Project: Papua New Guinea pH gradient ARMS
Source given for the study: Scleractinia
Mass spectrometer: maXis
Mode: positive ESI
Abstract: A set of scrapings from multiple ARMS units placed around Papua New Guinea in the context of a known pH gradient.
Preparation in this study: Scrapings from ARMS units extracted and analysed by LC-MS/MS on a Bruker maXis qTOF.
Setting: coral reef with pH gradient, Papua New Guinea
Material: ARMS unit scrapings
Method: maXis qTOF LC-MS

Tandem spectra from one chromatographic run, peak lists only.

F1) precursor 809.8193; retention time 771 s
140.967	14
150.133	31
158.971	26
158.998	14
226.961	92
265.973	100
268.985	13
294.951	15
295.957	13
298.984	13
336.940	22
362.942	40
378.915	16
401.956	45
404.935	32
430.932	48
437.088	13
469.951	17
472.929	17
502.897	13
531.059	17
540.915	16
575.987	13
582.909	14
605.907	14
676.893	26
782.179	14
798.539	16

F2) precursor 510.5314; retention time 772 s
130.007	78
140.962	91
158.968	72
168.106	64
178.052	48
190.104	52
213.242	65
230.933	54
237.061	56
246.899	58
254.217	77
256.275	79
258.292	73
270.989	70
282.329	63
283.324	69
285.322	68
286.337	68
287.325	56
366.919	51
377.271	51
411.256	53
441.326	63
468.968	48
492.582	79
493.574	100
508.354	73
508.574	100

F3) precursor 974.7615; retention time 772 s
158.967	11
197.982	7
226.957	67
227.961	17
294.945	22
336.923	7
362.936	30
401.950	8
430.923	100
431.926	20
498.915	39
499.905	10
500.922	10
566.902	92
567.924	15
568.929	9
634.899	45
640.890	8
702.884	19
703.898	10
709.190	7
770.872	12
838.854	8
838.920	11
906.867	11
910.592	8
970.790	9
971.777	11

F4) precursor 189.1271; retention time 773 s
108.911	10
118.972	11
134.099	100
135.102	12
145.092	9
146.100	11
149.124	33
150.120	13
159.102	11
160.110	11
173.110	11
174.119	9
187.135	13

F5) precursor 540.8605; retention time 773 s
111.048	12
129.993	21
132.990	13
135.001	12
158.967	12
181.086	12
197.983	16
200.958	100
226.958	44
251.091	13
265.971	22
266.931	14
266.966	14
271.001	13
336.935	27
337.946	14
339.160	17
362.948	17
404.933	12
409.173	12
425.229	12
430.927	12
454.251	13
474.315	12
499.978	15
504.318	16
538.261	12
538.592	12

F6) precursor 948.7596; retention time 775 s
158.976	15
173.096	15
226.975	100
271.004	14
287.117	16
355.007	16
362.959	21
363.967	16
380.216	18
401.971	14
430.967	16
446.926	14
469.968	20
470.987	17
534.510	16
566.950	14
582.909	15
605.941	20
608.939	22
676.944	16
677.930	16
695.931	13
744.935	17
809.214	16
812.931	24
812.985	15
814.945	22
923.912	14

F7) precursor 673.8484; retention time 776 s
106.961	17
129.995	15
158.979	42
174.965	20
200.972	38
219.020	15
219.076	17
226.972	100
227.974	21
242.948	18
265.988	88
266.992	16
294.966	18
311.975	19
331.181	17
333.993	17
336.217	14
362.962	21
378.938	20
383.443	17
404.953	15
430.970	20
434.937	15
439.187	17
446.945	21
514.939	18
540.926	17
638.394	16

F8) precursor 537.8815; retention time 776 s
90.982	16
108.102	14
109.108	20
130.000	100
132.997	13
133.112	14
138.146	12
148.020	24
158.977	22
197.989	25
200.974	93
213.178	21
216.949	11
221.991	15
226.975	18
243.960	14
265.993	17
281.156	18
330.273	19
336.965	12
343.286	15
366.926	15
369.247	18
440.338	15
496.341	15
507.375	15
535.377	30
536.362	18

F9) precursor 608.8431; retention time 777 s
130.015	21
158.991	30
200.985	100
226.993	95
242.969	20
243.975	22
266.007	33
267.014	19
279.174	23
294.994	17
336.983	78
337.988	31
346.260	19
352.282	23
362.971	29
363.000	36
378.979	17
404.980	27
406.968	15
430.988	36
447.971	15
472.983	25
516.008	15
541.234	17
550.655	18
567.005	17
583.972	17
584.979	16

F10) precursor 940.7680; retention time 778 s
158.985	15
174.964	15
226.977	100
244.952	15
278.206	14
331.026	15
362.969	52
363.977	25
430.968	72
431.956	16
498.966	48
551.931	15
566.958	24
582.968	14
583.535	16
597.974	16
634.955	25
702.939	29
703.943	14
734.924	28
741.969	16
803.089	16
804.940	15
838.899	14
838.939	19
838.961	22
906.946	40
907.936	16

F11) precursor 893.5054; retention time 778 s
106.965	21
226.975	100
266.000	39
291.195	17
362.970	26
363.977	28
404.948	17
420.935	33
430.966	29
454.964	19
472.966	21
488.941	21
490.930	18
498.966	29
500.996	17
537.976	17
553.951	19
556.922	25
608.940	23
614.314	26
615.336	37
616.352	18
621.347	17
621.946	18
634.943	17
810.052	26
812.959	18
838.972	19

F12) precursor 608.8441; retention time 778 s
130.004	7
132.977	9
158.981	18
176.050	10
200.976	100
202.991	8
226.981	28
243.987	10
265.993	26
266.998	7
267.099	8
268.982	10
277.178	10
294.970	17
298.952	10
310.991	8
315.984	8
329.290	11
336.947	7
336.973	25
378.294	7
401.270	9
404.960	12
439.342	11
568.522	7
606.450	7
606.620	8
607.027	9
